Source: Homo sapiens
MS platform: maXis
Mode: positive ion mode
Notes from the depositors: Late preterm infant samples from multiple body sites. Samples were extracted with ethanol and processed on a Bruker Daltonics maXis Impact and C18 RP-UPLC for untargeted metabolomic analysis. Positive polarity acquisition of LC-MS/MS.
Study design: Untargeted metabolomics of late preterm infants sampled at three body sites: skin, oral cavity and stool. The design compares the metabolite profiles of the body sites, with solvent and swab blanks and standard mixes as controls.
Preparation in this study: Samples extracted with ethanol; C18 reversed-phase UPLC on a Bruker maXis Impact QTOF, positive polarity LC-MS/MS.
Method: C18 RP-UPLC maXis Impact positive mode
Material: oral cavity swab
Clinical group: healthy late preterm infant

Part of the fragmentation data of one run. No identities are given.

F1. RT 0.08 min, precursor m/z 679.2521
MAJOR [>30%]	337.105 365.136
MODERATE [5-30%]	338.108 366.138

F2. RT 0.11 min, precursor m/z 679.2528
MAJOR [>30%]	337.105 365.137
MODERATE [5-30%]	338.109 366.139

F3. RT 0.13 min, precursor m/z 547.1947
MAJOR [>30%]	337.105
MODERATE [5-30%]	233.079 338.108

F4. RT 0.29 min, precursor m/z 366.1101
MAJOR [>30%]	203.053 366.109
MODERATE [5-30%]	185.042 305.084 347.094

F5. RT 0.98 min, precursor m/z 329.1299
MAJOR [>30%]	149.061
MODERATE [5-30%]	105.035 169.019 179.061 187.031 199.065 205.041 217.077 223.051 311.121
MINOR [<5%]	180.092 206.045

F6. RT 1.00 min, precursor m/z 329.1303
MAJOR [>30%]	105.035 149.061
MODERATE [5-30%]	143.038 161.051 169.020 179.061 187.031 199.067 205.041 217.077
MINOR [<5%]	150.065 223.050 235.089

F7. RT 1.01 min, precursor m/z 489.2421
MAJOR [>30%]	329.131
MODERATE [5-30%]	187.031 205.040 217.078 223.051 235.088 311.119 312.123 330.136

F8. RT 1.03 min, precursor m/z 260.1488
MAJOR [>30%]	118.049 171.089 180.093 217.076
MODERATE [5-30%]	105.034 125.098 127.054 129.025 143.110 144.064 162.083 163.008 199.066 215.027

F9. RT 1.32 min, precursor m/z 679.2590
MAJOR [>30%]	337.110 365.141
MODERATE [5-30%]	338.111 366.145

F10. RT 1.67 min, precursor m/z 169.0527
MAJOR [>30%]	111.010
MODERATE [5-30%]	68.999 84.962 109.031 112.011 126.034 141.059 154.029
MINOR [<5%]	102.972 111.045

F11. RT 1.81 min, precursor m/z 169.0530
MAJOR [>30%]	111.010
MODERATE [5-30%]	69.000 84.961 126.034 141.057
MINOR [<5%]	81.036 112.012

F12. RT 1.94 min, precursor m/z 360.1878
MAJOR [>30%]	105.036 163.079 235.053
MODERATE [5-30%]	95.053 106.039 149.064 164.084 167.074 181.050 199.032 215.032 217.043 236.057

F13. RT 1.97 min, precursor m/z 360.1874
MAJOR [>30%]	105.036 163.079 217.042
MODERATE [5-30%]	106.039 164.081 199.031 235.054

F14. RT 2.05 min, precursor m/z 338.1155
MAJOR [>30%]	105.036 137.064 197.015 215.027 338.113
MODERATE [5-30%]	149.068

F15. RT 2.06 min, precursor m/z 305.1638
MAJOR [>30%]	137.063 305.164
MODERATE [5-30%]	138.065
MINOR [<5%]	105.036 122.040 213.095

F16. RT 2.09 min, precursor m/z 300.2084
MAJOR [>30%]	137.063
MODERATE [5-30%]	89.062 105.037 122.040 133.088 215.062 233.075
MINOR [<5%]	149.063 197.018

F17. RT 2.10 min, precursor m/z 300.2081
MAJOR [>30%]	137.063
MODERATE [5-30%]	89.062 105.037 122.038 133.088 181.065 215.063
MINOR [<5%]	197.016 233.074

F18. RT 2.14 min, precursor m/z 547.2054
MAJOR [>30%]	337.112
MODERATE [5-30%]	233.083 338.116

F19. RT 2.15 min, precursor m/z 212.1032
MAJOR [>30%]	105.037 149.062
MODERATE [5-30%]	77.042 95.052 106.039 150.066

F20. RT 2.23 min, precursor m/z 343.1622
MAJOR [>30%]	105.036 153.058 163.079 185.086
MODERATE [5-30%]	125.063 154.066 164.080 170.062 217.045
MINOR [<5%]	106.040 221.078

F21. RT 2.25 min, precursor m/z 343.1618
MAJOR [>30%]	105.036 153.059 163.079 185.085
MODERATE [5-30%]	106.040 125.063 154.066 164.083 170.060 181.054
MINOR [<5%]	95.052 149.065

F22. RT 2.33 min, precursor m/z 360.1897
MAJOR [>30%]	105.036 163.079 181.054
MODERATE [5-30%]	106.040 140.048 153.059 164.084 182.059
MINOR [<5%]	123.047 151.043 171.069 285.069

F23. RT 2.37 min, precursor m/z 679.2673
MAJOR [>30%]	337.113 365.145
MODERATE [5-30%]	338.115 366.149
MINOR [<5%]	367.147

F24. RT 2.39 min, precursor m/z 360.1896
MAJOR [>30%]	105.037 163.079
MODERATE [5-30%]	106.041 164.084 167.075
MINOR [<5%]	105.013 149.065 181.054

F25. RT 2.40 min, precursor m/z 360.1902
MAJOR [>30%]	105.037 163.080
MODERATE [5-30%]	87.047 149.063 164.082 167.074 219.061
MINOR [<5%]	181.056

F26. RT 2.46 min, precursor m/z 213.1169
MAJOR [>30%]	105.037 149.064 167.075
MODERATE [5-30%]	77.041 95.052 106.041 107.053 123.049 150.067 163.081
MINOR [<5%]	180.080

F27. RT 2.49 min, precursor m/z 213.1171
MAJOR [>30%]	105.037 149.064
MODERATE [5-30%]	77.041 95.053 106.042 107.052 150.066 151.042 167.074
MINOR [<5%]	84.960 123.048 135.083

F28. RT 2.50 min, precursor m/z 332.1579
MAJOR [>30%]	149.064
MODERATE [5-30%]	105.036 150.068

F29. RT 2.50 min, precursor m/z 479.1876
MAJOR [>30%]	185.086 194.062 197.086 209.087 227.098 251.131
MODERATE [5-30%]	153.058 167.075 178.067 195.069 251.098 252.137 263.098 281.110

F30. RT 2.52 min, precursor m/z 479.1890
MAJOR [>30%]	185.086 194.062 197.086 209.087 251.132
MODERATE [5-30%]	153.058 167.075 178.067 182.062 227.098 251.100 252.136 263.099 281.109

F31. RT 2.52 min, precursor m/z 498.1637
MAJOR [>30%]	185.086
MODERATE [5-30%]	153.059 154.066 170.063 186.090 197.085 209.086 227.097 251.132
MINOR [<5%]	115.042 133.054

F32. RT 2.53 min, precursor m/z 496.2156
MAJOR [>30%]	185.086
MODERATE [5-30%]	153.059 154.066 170.062 186.089 194.062 197.086 209.086 227.099 251.132 259.072 403.101
MINOR [<5%]	133.055 167.076

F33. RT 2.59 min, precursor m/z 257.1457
MAJOR [>30%]	137.064
MODERATE [5-30%]	105.073 122.039 133.069 138.068 163.080 165.097
MINOR [<5%]	105.037

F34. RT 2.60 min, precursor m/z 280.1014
MAJOR [>30%]	92.052 108.047 124.090 156.016 204.050
MODERATE [5-30%]	109.051 110.063 122.075 125.094 186.039 205.053 213.119
MINOR [<5%]	125.075 157.019

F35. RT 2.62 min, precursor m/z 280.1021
MAJOR [>30%]	92.053 108.048 124.091 156.016 204.050
MODERATE [5-30%]	110.064 122.075 125.093 186.038 205.052 213.120
MINOR [<5%]	93.057 95.063 109.051

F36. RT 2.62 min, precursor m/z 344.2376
MAJOR [>30%]	89.063 105.037 133.090 163.081
MODERATE [5-30%]	106.040 123.048 134.093 164.086 177.119 327.213
MINOR [<5%]	95.050 185.087 283.183

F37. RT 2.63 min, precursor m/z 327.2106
MAJOR [>30%]	89.063 133.090 325.170
MODERATE [5-30%]	87.048 105.035 177.119 215.032 261.073 307.157 309.179
MINOR [<5%]	201.047

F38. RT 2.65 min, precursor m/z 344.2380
MAJOR [>30%]	89.063 105.037 163.081
MODERATE [5-30%]	106.042 133.090 164.085 217.080
MINOR [<5%]	177.116 327.210

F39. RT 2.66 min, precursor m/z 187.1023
MAJOR [>30%]	81.073 95.088 105.073 123.084
MODERATE [5-30%]	67.058 79.057 82.075 91.059 93.073 95.052 96.093 105.047 124.087 180.050

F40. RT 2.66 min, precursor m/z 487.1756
MAJOR [>30%]	209.084 301.082
MODERATE [5-30%]	302.084 303.079
MINOR [<5%]	226.035

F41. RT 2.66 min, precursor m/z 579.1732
MAJOR [>30%]	301.082
MODERATE [5-30%]	267.128 302.084 337.115
MINOR [<5%]	299.156 303.081 365.148

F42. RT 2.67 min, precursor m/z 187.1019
MAJOR [>30%]	95.088 123.084
MODERATE [5-30%]	67.058 79.057 81.073 91.056 93.073 95.053 105.048 105.073 124.088
MINOR [<5%]	80.065 96.089

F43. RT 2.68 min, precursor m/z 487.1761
MAJOR [>30%]	209.084 301.083
MODERATE [5-30%]	105.034 241.152 243.060 261.075 299.158 302.084 303.078
MINOR [<5%]	149.063 233.085 251.138 281.144 317.098

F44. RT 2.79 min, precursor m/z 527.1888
MAJOR [>30%]	283.160 527.188
MODERATE [5-30%]	149.063 265.111 265.153 267.128 281.138 284.164 329.092 337.114 338.117 383.143 465.185 467.166

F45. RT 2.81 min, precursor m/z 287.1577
MAJOR [>30%]	167.076
MODERATE [5-30%]	103.058 105.073 107.052 135.085 153.058 154.067 154.128 163.081 168.080 180.085 195.109
MINOR [<5%]	120.061

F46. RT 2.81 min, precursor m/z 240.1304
MAJOR [>30%]	126.059
MODERATE [5-30%]	105.037 107.090 111.035 163.081 240.131
MINOR [<5%]	105.074 106.042 109.068 127.061 135.082

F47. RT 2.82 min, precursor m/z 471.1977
MAJOR [>30%]	471.198
MODERATE [5-30%]	234.093 235.097 259.088 441.184
MINOR [<5%]	113.022 181.055 185.047 219.069 244.088 261.119 277.110 440.178 469.178

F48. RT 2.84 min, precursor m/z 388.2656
MAJOR [>30%]	89.063 133.090
MODERATE [5-30%]	90.068 107.074 134.094 177.117 221.148 371.237

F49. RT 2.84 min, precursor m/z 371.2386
MAJOR [>30%]	89.063 133.090
MODERATE [5-30%]	105.039 107.074 121.069 149.065 177.119 209.054 209.082 285.077 369.197
MINOR [<5%]	87.048 99.046 233.082

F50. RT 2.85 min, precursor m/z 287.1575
MAJOR [>30%]	163.080 167.076
MODERATE [5-30%]	105.075 107.053 107.087 125.062 135.084 136.089 154.069 154.127 168.078 195.105 215.028 233.078

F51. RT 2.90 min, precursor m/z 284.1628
MAJOR [>30%]	265.150 284.163
MODERATE [5-30%]	91.058 105.039 123.083 133.036 137.064 149.065 197.017 205.129 207.109 215.028 266.152 282.147

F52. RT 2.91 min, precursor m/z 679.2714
MAJOR [>30%]	337.115 365.147
MODERATE [5-30%]	338.117 366.149
MINOR [<5%]	367.152

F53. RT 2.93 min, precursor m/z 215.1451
MAJOR [>30%]	154.128
MODERATE [5-30%]	91.058 93.073 95.089 109.105 119.089 136.116 137.101 155.131 172.139
MINOR [<5%]	67.057 126.133

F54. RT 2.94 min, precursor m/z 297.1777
MAJOR [>30%]	297.177
MODERATE [5-30%]	105.038 107.090 121.069 137.065 154.126 197.015 261.168 279.177 295.121 295.167
MINOR [<5%]	99.048 135.048 281.190

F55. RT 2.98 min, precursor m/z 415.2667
MAJOR [>30%]	89.063 123.121 133.091 202.112 216.131
MODERATE [5-30%]	115.045 145.054 149.064 159.072 177.121 203.119 231.063 239.134 249.071

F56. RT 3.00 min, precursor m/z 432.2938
MAJOR [>30%]	89.063 133.090
MODERATE [5-30%]	90.068 134.094 177.118 231.062 249.073 261.113 415.268
MINOR [<5%]	87.046 107.074 221.145 371.237

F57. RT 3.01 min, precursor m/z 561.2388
MAJOR [>30%]	231.062 249.073 387.145
MODERATE [5-30%]	213.050 250.076 388.148 405.157

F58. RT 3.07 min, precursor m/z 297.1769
MAJOR [>30%]	295.163 297.176
MODERATE [5-30%]	105.037 125.100 131.008 149.018 151.027 155.070 193.139 211.152 215.041 217.083 233.053 235.093

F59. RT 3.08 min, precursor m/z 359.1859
MAJOR [>30%]	217.082 235.093
MODERATE [5-30%]	105.037 163.081 181.059 199.071 218.085 233.075 236.097

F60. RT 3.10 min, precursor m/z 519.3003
MAJOR [>30%]	217.082 235.092 359.185
MODERATE [5-30%]	181.056 199.071 215.066 233.077 236.096 267.164 277.112 279.126 307.162 357.172 360.191

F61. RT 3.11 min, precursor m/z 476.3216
MAJOR [>30%]	89.063 133.090 177.118
MODERATE [5-30%]	87.048 134.094 221.146 267.165 459.294
MINOR [<5%]	90.067 216.130 233.086 415.269 460.298

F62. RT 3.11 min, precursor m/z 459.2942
MAJOR [>30%]	89.063 133.091 177.118
MODERATE [5-30%]	87.046 131.076 134.094 227.134 233.082 235.094 249.117 253.113 253.148 261.121
MINOR [<5%]	215.073

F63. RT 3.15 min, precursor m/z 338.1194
MAJOR [>30%]	105.036 109.070 177.144 215.029 277.202 323.208 338.116
MODERATE [5-30%]	95.053 121.105 137.062 149.067 153.095 219.106 319.162

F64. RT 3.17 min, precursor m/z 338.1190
MAJOR [>30%]	105.035 116.992 151.082 163.083 165.096 181.057 197.020 215.030 229.085 232.080 234.091 277.205 323.205 338.118

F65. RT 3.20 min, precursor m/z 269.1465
MAJOR [>30%]	161.069 163.033 181.045 207.060 251.090 267.165
MODERATE [5-30%]	95.089 123.084 145.023 183.082 189.052 205.096 233.077 249.124

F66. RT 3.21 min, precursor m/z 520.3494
MAJOR [>30%]	89.063 133.091 177.118
MODERATE [5-30%]	134.094 221.146 337.113 503.323
MINOR [<5%]	87.048 175.103 178.123

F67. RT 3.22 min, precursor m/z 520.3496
MAJOR [>30%]	89.063 133.090 177.119
MODERATE [5-30%]	87.048 134.094 221.148 267.165 337.117 503.323
MINOR [<5%]	178.123 265.152 279.129 291.130 295.158

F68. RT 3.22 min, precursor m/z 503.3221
MAJOR [>30%]	89.063 133.091 177.119 265.153
MODERATE [5-30%]	105.037 215.033 233.086 251.133 261.118 265.118 267.166 291.131 295.158 500.224

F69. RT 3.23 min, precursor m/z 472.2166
MAJOR [>30%]	454.206 472.216
MODERATE [5-30%]	171.098 455.210
MINOR [<5%]	158.089 181.056 390.242 408.251 426.211 456.211

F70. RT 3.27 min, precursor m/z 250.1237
MAJOR [>30%]	115.058 128.066 129.074 131.090 141.075 142.083 144.062 145.070 157.070 159.086 170.079 187.082 203.077 204.086

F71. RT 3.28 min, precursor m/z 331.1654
MAJOR [>30%]	149.065
MODERATE [5-30%]	105.037 137.066 150.070 151.081
MINOR [<5%]	253.094

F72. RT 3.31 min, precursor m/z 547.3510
MAJOR [>30%]	89.063 133.091 337.117
MODERATE [5-30%]	87.048 131.074 177.118 181.057 233.087 249.122 285.140 286.147 307.163 319.118 338.120

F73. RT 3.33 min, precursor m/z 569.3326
MAJOR [>30%]	569.333
MODERATE [5-30%]	249.121 267.166 307.163 323.158
MINOR [<5%]	167.077 181.055 219.113 250.126 268.173 301.144 308.166 329.142 337.121

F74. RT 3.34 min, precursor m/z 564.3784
MAJOR [>30%]	267.167 301.143 319.110 321.142 323.157 337.119
MODERATE [5-30%]	133.091 249.121 261.051 268.169 307.160 317.081 338.120 365.148

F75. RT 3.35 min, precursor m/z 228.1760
MAJOR [>30%]	93.074 97.069 105.075 107.090 109.105 123.085 133.105 151.117
MODERATE [5-30%]	81.073 95.089 105.040 109.069 149.138 215.030

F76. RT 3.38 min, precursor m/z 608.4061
MAJOR [>30%]	89.063 133.091 177.119 267.166
MODERATE [5-30%]	134.094 221.147 265.172 268.170 365.150 591.380 592.382 608.407
MINOR [<5%]	87.047 175.103

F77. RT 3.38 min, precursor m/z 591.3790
MAJOR [>30%]	89.064 133.091 177.119
MODERATE [5-30%]	90.067 131.075 267.167 275.136 337.116 349.174 351.188 365.146
MINOR [<5%]	87.048 134.094 221.146

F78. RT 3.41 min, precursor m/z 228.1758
MAJOR [>30%]	95.090 97.069 107.090 109.106 123.085 125.101 133.106 151.117
MODERATE [5-30%]	81.074 93.074 105.074 109.068 121.106 149.138

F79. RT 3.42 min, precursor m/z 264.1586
MAJOR [>30%]	83.089 97.105 125.101 189.119
MODERATE [5-30%]	79.058 81.073 107.090 126.104 135.085 153.096 171.108 227.136 245.147 249.155

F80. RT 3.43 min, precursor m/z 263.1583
MAJOR [>30%]	83.089 97.105 107.090 125.101 189.119
MODERATE [5-30%]	79.058 81.073 93.074 135.086 151.117 153.096 171.108 227.136 245.146

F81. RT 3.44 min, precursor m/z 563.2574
MAJOR [>30%]	301.107 319.118
MODERATE [5-30%]	245.079 263.089 320.121 563.256
MINOR [<5%]	247.103 302.110

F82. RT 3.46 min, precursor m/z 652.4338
MAJOR [>30%]	89.063 133.091 337.117
MODERATE [5-30%]	177.118 221.146 307.162 338.120 635.405 652.434
MINOR [<5%]	131.075 636.411

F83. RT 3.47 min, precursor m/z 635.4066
MAJOR [>30%]	89.063 133.091 321.143
MODERATE [5-30%]	87.049 177.118 291.129 307.162 319.116 322.144 323.157 337.115 351.189 353.205 365.148

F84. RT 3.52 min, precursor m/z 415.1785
MAJOR [>30%]	245.079 263.090
MODERATE [5-30%]	173.066 209.057 227.067 246.082 264.093 281.101 415.177
MINOR [<5%]	205.094 217.093

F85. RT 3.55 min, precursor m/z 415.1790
MAJOR [>30%]	245.079 263.090
MODERATE [5-30%]	189.051 227.067 246.082 264.093 281.100 415.178
MINOR [<5%]	209.057

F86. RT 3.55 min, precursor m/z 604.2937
MAJOR [>30%]	263.090 415.179
MODERATE [5-30%]	227.068 245.079 264.093 416.182 433.189
MINOR [<5%]	281.100 417.183

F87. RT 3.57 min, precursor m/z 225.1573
MAJOR [>30%]	99.049 123.085 149.101 207.146
MODERATE [5-30%]	79.058 91.058 97.069 98.978 119.090 121.070 135.084 137.102 150.110 208.151

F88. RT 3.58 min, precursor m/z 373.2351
MAJOR [>30%]	89.063 109.106 133.092 135.122 149.065 151.153 175.155 193.166 211.177
MODERATE [5-30%]	107.089 119.091 123.085 137.101 177.118

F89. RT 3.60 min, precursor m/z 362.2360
MAJOR [>30%]	89.064 105.038 133.091 163.082
MODERATE [5-30%]	73.032 80.057 87.048 102.072 107.054 125.099 164.086 177.119 189.119 221.147

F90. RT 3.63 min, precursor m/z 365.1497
MAJOR [>30%]	345.192 363.204 365.151
MODERATE [5-30%]	95.091 133.067 149.065 163.121 167.074 219.084 233.100 247.113 346.198 347.200 349.179

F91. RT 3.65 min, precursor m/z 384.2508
MAJOR [>30%]	73.032 89.064 133.091
MODERATE [5-30%]	80.059 87.048 102.073 105.035 111.078 124.084 137.063 177.118 247.095 365.253 382.204
